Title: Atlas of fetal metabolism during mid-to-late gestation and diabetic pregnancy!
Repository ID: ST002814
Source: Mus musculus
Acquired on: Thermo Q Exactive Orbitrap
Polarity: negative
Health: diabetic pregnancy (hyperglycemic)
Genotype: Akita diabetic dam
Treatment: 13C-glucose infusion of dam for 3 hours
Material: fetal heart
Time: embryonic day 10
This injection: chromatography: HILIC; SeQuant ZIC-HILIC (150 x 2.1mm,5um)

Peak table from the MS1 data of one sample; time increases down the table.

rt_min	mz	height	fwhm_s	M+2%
1.65	400.3053	4.7e5	24	-
1.65	346.1761	4.5e5	24	-
1.65	341.2691	3.8e5	22	-
1.65	195.1376	3.7e5	16	-
1.65	221.1535	3.6e5	22	-
1.70	119.0487	5.1e5	14	-
1.70	277.1434	4.7e5	19	-
1.70	306.2063	4.5e5	14	-
1.70	500.2762	4.4e5	19	-
1.70	503.2265	4.2e5	16	-
1.70	444.1641	4.2e5	19	-
1.70	223.0271	4.1e5	27	-
1.70	91.0385	4.0e5	16	-
1.74	358.1859	4.9e5	13	-
1.74	166.0390	4.8e5	14	-
1.74	221.0808	4.6e5	19	-
1.74	325.2001	3.7e5	13	-
1.79	91.2424	3.9e5	27	-
1.79	143.1283	3.6e5	13	-
1.79	209.1171	3.5e5	19	-
1.79	225.1120	3.4e5	19	-
1.79	267.1232	2.8e5	19	-
1.83	182.0082	5.0e5	14	-
1.83	369.3108	5.0e5	14	-
1.83	184.1329	4.8e5	22	-
1.83	247.1545	4.7e5	16	-
1.83	167.0700	4.1e5	16	-
1.83	243.1228	4.0e5	19	-
1.83	139.0749	3.9e5	24	-
1.83	195.1013	3.2e5	22	-
1.83	193.0493	3.1e5	11	-
1.83	167.1063	2.8e5	16	-
1.88	241.1070	4.3e5	13	-
1.88	156.1014	3.8e5	13	-
1.88	229.1072	3.5e5	11	-
1.88	153.0906	3.0e5	16	-
1.92	149.0592	5.1e5	11	-
1.92	275.1488	5.0e5	11	-
1.92	259.1176	4.8e5	14	-
1.92	245.1386	4.5e5	14	-
1.92	213.0757	4.3e5	14	-
1.92	211.0964	4.3e5	13	-
1.92	267.0865	4.2e5	11	-
1.92	197.0807	4.1e5	16	-
1.92	175.1326	4.1e5	11	-
1.92	299.1856	4.1e5	19	-
1.92	175.0961	4.0e5	11	-
1.92	281.1018	3.9e5	11	-
1.92	189.1119	3.8e5	11	-
1.92	102.0545	3.4e5	11	-
1.92	227.0913	3.3e5	11	-
1.92	289.1648	3.2e5	11	-
1.92	153.0542	3.0e5	11	-
1.92	177.0543	2.8e5	16	-
1.92	317.1594	2.3e5	13	-
1.92	287.1490	2.2e5	11	-
1.92	125.0593	1.9e5	14	-
1.97	201.0756	5.2e5	14	-
1.97	289.1284	4.8e5	14	-
1.97	261.1337	4.5e5	11	-
1.97	171.0649	3.8e5	14	-
1.97	216.1231	3.7e5	8	-
1.97	205.1070	3.7e5	8	-
1.97	271.1541	3.6e5	19	-
1.97	117.0906	3.5e5	8	-
1.97	235.0968	3.3e5	16	-
1.97	127.0385	3.3e5	17	-
1.97	203.1276	3.2e5	11	-
1.97	166.0131	3.1e5	8	-
1.97	285.1694	3.0e5	19	-
1.97	301.1647	2.8e5	11	-
1.97	231.0864	2.8e5	23	-
1.97	237.0758	2.6e5	11	-
1.97	183.0649	2.4e5	14	-
2.01	213.9626	3.7e5	17	-
2.01	114.0671	2.1e5	11	-
2.06	190.0529	3.7e5	41	-
2.06	227.1649	2.4e5	12	-
2.06	135.0274	1.7e5	12	-
2.06	97.0279	1.3e5	14	-
2.16	189.0292	3.3e5	47	-
2.20	206.0211	3.2e5	17	-
2.30	120.0200	3.6e5	33	-
2.30	115.0019	2.0e5	51	-
2.30	188.0337	2.0e5	40	-
2.30	170.9955	2.0e5	69	-
2.30	171.1125	1.4e5	17	-
2.35	100.9841	2.5e5	278	-
2.35	167.0562	2.0e5	264	-
2.35	76.0299	1.6e5	27	-
2.40	206.0081	2.3e5	24	-
2.45	361.0446	2.2e5	66	-
2.50	121.1351	5.2e5	45	-
2.50	108.0202	3.4e5	45	-
2.50	111.0073	2.9e5	27	-
2.50	121.0983	2.7e5	51	-
2.50	156.9948	1.7e5	12	-
2.50	221.1020	1.5e5	51	-
2.50	187.0598	1.2e5	65	-
2.55	119.0235	2.7e5	39	-
